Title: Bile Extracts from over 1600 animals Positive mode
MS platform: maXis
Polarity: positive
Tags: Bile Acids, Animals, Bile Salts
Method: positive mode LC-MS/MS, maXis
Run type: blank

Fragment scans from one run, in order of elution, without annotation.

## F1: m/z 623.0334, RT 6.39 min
BIG PEAKS, over 40%: 623.032	540.007	477.989 | MID-SIZE PEAKS, 10 to 40%: 558.013	541.013	475.996	457.988	455.986	415.972	413.971	393.969	351.961	331.952 | SMALL PEAKS, up to 10%: 559.003	478.974	395.970	395.949	353.952	329.956	289.940	269.941	245.937

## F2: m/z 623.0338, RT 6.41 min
BIG PEAKS, over 40%: 623.032	540.005	477.993 | MID-SIZE PEAKS, 10 to 40%: 558.020	541.017	475.994	455.989	415.972	413.974	393.971	351.958	331.959 | SMALL PEAKS, up to 10%: 602.003	478.991	457.990	371.969	353.959	333.958	329.959	290.932	289.940	269.939

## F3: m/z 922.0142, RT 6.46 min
BIG PEAKS, over 40%: 922.008	301.140 | MID-SIZE PEAKS, 10 to 40%: 302.139	302.115 | SMALL PEAKS, up to 10%: 809.598	645.015	421.235	321.936	301.096	226.957	184.071	149.015	134.993

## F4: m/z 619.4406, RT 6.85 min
BIG PEAKS, over 40%: 619.436	540.002	477.991 | MID-SIZE PEAKS, 10 to 40%: 558.016	541.004	475.995	455.986	415.973	413.978	393.970	351.959	331.947	289.945 | SMALL PEAKS, up to 10%: 559.019	478.973	457.980	371.966	353.956	349.960	309.952	269.935	204.976

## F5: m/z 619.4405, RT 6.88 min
BIG PEAKS, over 40%: 540.008 | MID-SIZE PEAKS, 10 to 40%: 619.437	558.011	541.008	477.988	475.993	455.987	415.975	413.981	393.972	351.962	331.953 | SMALL PEAKS, up to 10%: 557.952	539.917	457.984	414.965	373.965	353.953	329.960	311.947	289.940	269.941

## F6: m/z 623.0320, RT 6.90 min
BIG PEAKS, over 40%: 623.031	540.007	477.992 | MID-SIZE PEAKS, 10 to 40%: 558.016	541.013	475.992	455.985	415.971	413.977	393.973	331.954	291.936	289.944 | SMALL PEAKS, up to 10%: 539.918	457.989	395.957	353.947	351.963	333.954	311.950	287.942	125.991

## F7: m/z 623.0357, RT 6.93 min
BIG PEAKS, over 40%: 623.032	540.005	477.990 | MID-SIZE PEAKS, 10 to 40%: 558.016	541.006	475.999	455.989	415.974	413.978	393.968	331.951 | SMALL PEAKS, up to 10%: 559.020	478.992	457.974	416.970	395.972	354.940	353.959	351.961	289.945	269.939	125.995

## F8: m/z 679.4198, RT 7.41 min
BIG PEAKS, over 40%: 679.415 | SMALL PEAKS, up to 10%: 677.390	367.291	339.211	335.263	317.081	314.011	216.928	200.948	184.076	135.000

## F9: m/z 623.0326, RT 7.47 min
BIG PEAKS, over 40%: 623.031	540.005 | MID-SIZE PEAKS, 10 to 40%: 558.017	477.988	475.994	455.989	415.978	413.978	393.970	331.952 | SMALL PEAKS, up to 10%: 541.012	478.999	457.985	395.969	373.971	353.957	351.959	291.940	290.926	289.937	269.941	204.974

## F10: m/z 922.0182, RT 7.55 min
BIG PEAKS, over 40%: 922.013 | MID-SIZE PEAKS, 10 to 40%: 301.141 | SMALL PEAKS, up to 10%: 625.502	390.905	226.948	216.919	200.954	146.985	134.999

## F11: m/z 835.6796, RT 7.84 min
BIG PEAKS, over 40%: 184.075 | MID-SIZE PEAKS, 10 to 40%: 835.671	778.611	777.595	776.606	776.570	747.499	653.612	652.605	185.079	146.981 | SMALL PEAKS, up to 10%: 776.469	747.448	709.528	652.447	651.558	430.915	289.029	244.983	226.953	146.940	125.000

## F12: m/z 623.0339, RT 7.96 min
BIG PEAKS, over 40%: 623.027	540.008	477.986 | MID-SIZE PEAKS, 10 to 40%: 558.012	541.005	475.999	457.974	455.976	415.976	413.976	393.967	331.951	289.944 | SMALL PEAKS, up to 10%: 478.978	475.896	371.965	353.952	351.957	333.944	290.932	287.945	204.976

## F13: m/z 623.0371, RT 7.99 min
BIG PEAKS, over 40%: 623.030	540.007 | MID-SIZE PEAKS, 10 to 40%: 558.016	541.004	477.989	475.993	455.977	415.974	413.979	393.969	351.956	331.957 | SMALL PEAKS, up to 10%: 559.023	539.910	457.980	414.963	395.971	352.940	291.942	289.951	274.933	204.977

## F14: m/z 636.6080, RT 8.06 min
BIG PEAKS, over 40%: 264.266 | MID-SIZE PEAKS, 10 to 40%: 329.243	311.293	282.278	265.278	252.273	250.256	226.954 | SMALL PEAKS, up to 10%: 394.977	357.216	297.904	283.270	282.233	268.243	265.213	251.262	250.233	238.251	226.931	165.150	121.105	121.033

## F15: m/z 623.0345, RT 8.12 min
BIG PEAKS, over 40%: 623.033	540.008 | MID-SIZE PEAKS, 10 to 40%: 558.019	541.012	539.906	477.987	475.995	455.984	415.975	415.947	413.975	393.969	353.961	331.953	289.945 | SMALL PEAKS, up to 10%: 478.977	456.967	373.970	351.956	340.345	329.955	123.998

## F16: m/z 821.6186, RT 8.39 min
BIG PEAKS, over 40%: 184.075 | MID-SIZE PEAKS, 10 to 40%: 762.568	638.567	226.949	200.954	146.983 | SMALL PEAKS, up to 10%: 764.600	763.556	763.503	756.552	754.582	754.540	640.588	639.604	639.537	573.494	571.479	418.873	270.983	218.923	185.076	125.003

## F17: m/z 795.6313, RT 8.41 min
BIG PEAKS, over 40%: 184.072 | MID-SIZE PEAKS, 10 to 40%: 736.567	612.570	146.982 | SMALL PEAKS, up to 10%: 792.557	739.507	737.538	737.468	735.520	658.621	614.579	613.548	609.455	591.531	456.817	270.968	226.956	226.935	200.954	185.072	158.959	135.006

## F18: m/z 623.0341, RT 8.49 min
BIG PEAKS, over 40%: 623.036	540.007 | MID-SIZE PEAKS, 10 to 40%: 558.009	541.016	478.986	477.991	475.986	455.990	413.977	393.968	216.916 | SMALL PEAKS, up to 10%: 477.932	415.964	391.979	373.964	353.965	351.959	331.957	291.938	287.956	226.948	125.993

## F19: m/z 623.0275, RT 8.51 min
BIG PEAKS, over 40%: 623.028	539.999 | MID-SIZE PEAKS, 10 to 40%: 558.019	540.994	477.981	475.986	455.985	415.973	413.979	393.963	331.954	289.948	226.952 | SMALL PEAKS, up to 10%: 475.948	411.980	395.955	393.913	291.936	290.932	287.947	269.938	265.943

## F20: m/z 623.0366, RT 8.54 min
BIG PEAKS, over 40%: 623.034	540.006 | MID-SIZE PEAKS, 10 to 40%: 558.022	541.024	477.980	477.927	476.005	455.991	415.959	413.974	393.975	351.946	331.951	291.939	289.952	226.952 | SMALL PEAKS, up to 10%: 540.988	520.005	333.944	287.936	248.990	200.951

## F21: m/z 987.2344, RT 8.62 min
BIG PEAKS, over 40%: 987.246	985.240 | MID-SIZE PEAKS, 10 to 40%: 808.598	514.893	226.940	158.967	146.987 | SMALL PEAKS, up to 10%: 985.071	808.522	785.554	683.451	653.608	597.472	571.088	384.866	356.080	336.937	270.978	216.925	216.898	175.010	140.075

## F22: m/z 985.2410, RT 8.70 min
BIG PEAKS, over 40%: 985.238 | MID-SIZE PEAKS, 10 to 40%: 782.569	320.867	240.096	239.093	226.956 | SMALL PEAKS, up to 10%: 814.662	662.766	417.012	408.008	359.016	337.173	310.938	299.066	299.032	227.025	221.094	216.918	184.069	167.051	158.965	134.999

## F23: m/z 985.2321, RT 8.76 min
BIG PEAKS, over 40%: 985.238 | MID-SIZE PEAKS, 10 to 40%: 226.947 | SMALL PEAKS, up to 10%: 782.520	780.600	721.453	642.830	431.094	415.048	356.050	355.068	352.916	336.922	242.946	227.032	225.031	200.957	200.933	184.071	167.049	158.969	158.941	134.999

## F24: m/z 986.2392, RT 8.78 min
BIG PEAKS, over 40%: 986.234 | MID-SIZE PEAKS, 10 to 40%: 226.948 | SMALL PEAKS, up to 10%: 794.591	783.517	634.842	614.569	469.308	446.822	370.883	361.039	355.063	299.069	270.974	244.979	225.041	218.923	216.923	200.946	184.076	158.968	146.979	135.002

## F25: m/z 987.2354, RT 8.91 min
BIG PEAKS, over 40%: 987.240	985.236 | MID-SIZE PEAKS, 10 to 40%: 226.952 | SMALL PEAKS, up to 10%: 985.372	985.010	725.497	721.471	600.509	556.842	520.746	446.904	378.922	352.903	326.901	260.948	239.094	227.960	216.928	200.956	158.972	146.982	135.005

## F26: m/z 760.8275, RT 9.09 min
BIG PEAKS, over 40%: 184.073 | MID-SIZE PEAKS, 10 to 40%: 226.952	216.922 | SMALL PEAKS, up to 10%: 758.587	362.928	354.900	352.889	336.936	294.937	284.991	284.909	260.916	224.897	218.919	200.955	200.923	185.077	158.966	125.007

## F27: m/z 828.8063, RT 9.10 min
BIG PEAKS, over 40%: 226.951	216.926 | MID-SIZE PEAKS, 10 to 40%: 420.875	378.918	352.899	218.921	200.953	184.074	158.959 | SMALL PEAKS, up to 10%: 556.867	488.897	430.889	422.889	420.811	404.914	362.922	354.887	336.924	294.939	270.955	134.018	104.110

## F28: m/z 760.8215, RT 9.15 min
BIG PEAKS, over 40%: 226.952	184.073 | MID-SIZE PEAKS, 10 to 40%: 216.924	200.956	158.965 | SMALL PEAKS, up to 10%: 758.560	624.849	421.234	420.886	362.932	362.901	362.865	352.899	352.848	294.938	286.975	270.986	227.954	226.903	218.920	185.077	135.003

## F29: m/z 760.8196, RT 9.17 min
BIG PEAKS, over 40%: 226.951	184.072 | MID-SIZE PEAKS, 10 to 40%: 216.922	158.966 | SMALL PEAKS, up to 10%: 552.506	488.855	430.932	420.891	362.923	353.886	352.901	326.915	294.940	286.045	227.963	226.904	226.887	218.920	200.944	185.081	185.052	176.070

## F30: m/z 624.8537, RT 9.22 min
BIG PEAKS, over 40%: 622.033 | MID-SIZE PEAKS, 10 to 40%: 623.034	540.000	226.952	216.925 | SMALL PEAKS, up to 10%: 558.014	557.915	477.987	475.985	455.994	393.960	371.971	354.875	351.954	333.952	331.959	331.927	283.255	218.929	218.904	200.951	158.965
